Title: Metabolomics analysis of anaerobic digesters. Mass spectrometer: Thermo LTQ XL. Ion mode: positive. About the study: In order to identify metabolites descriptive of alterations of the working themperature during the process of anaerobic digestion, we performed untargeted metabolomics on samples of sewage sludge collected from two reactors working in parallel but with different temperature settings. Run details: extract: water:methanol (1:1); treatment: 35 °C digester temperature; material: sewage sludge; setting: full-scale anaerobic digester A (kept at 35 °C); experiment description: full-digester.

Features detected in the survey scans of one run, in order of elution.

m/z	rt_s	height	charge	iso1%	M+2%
331.172	456	2.8e4	-	-	-
525.324	456	9.9e3	-	-	-
60.044	458	4.1e5	-	-	-
380.254	458	2.4e4	-	-	-
669.409	458	1.3e4	-	-	-
503.376	459	9.7e3	-	-	-
246.206	459	1.3e5	-	-	-
74.096	459	4.7e4	-	-	-
122.096	459	2.0e4	-	-	-
178.133	459	1.9e4	-	-	-
144.080	459	1.6e4	-	-	-
174.091	459	1.3e4	-	-	-
96.921	459	1.3e4	-	-	-
165.109	460	7.0e4	-	-	-
370.179	460	3.7e4	-	-	-
164.113	460	3.0e4	-	-	-
161.107	460	2.0e4	-	-	-
482.404	460	1.1e4	-	-	-
740.464	461	2.7e4	1	43	-
375.198	461	9.0e3	-	-	-
247.209	462	1.6e4	-	-	-
136.940	463	3.0e4	-	-	-
400.178	463	1.5e4	-	-	-
288.117	463	1.1e4	-	-	-
111.091	463	1.0e4	-	-	-
232.190	463	8.7e3	-	-	-
761.392	464	1.6e4	-	-	-
302.305	464	1.1e4	-	-	-
158.012	464	1.0e4	-	-	-
146.980	464	1.0e4	-	-	-
739.571	464	9.0e3	-	-	-
379.248	465	6.3e4	2	34	-
370.735	465	1.8e4	2	54	-
325.072	465	1.2e4	-	-	-
164.106	466	2.5e4	-	-	-
124.095	466	2.0e4	-	-	-
384.358	466	1.5e4	-	-	-
712.432	466	1.3e4	-	-	-
344.254	467	3.1e4	-	-	-
247.144	467	1.4e4	-	-	-
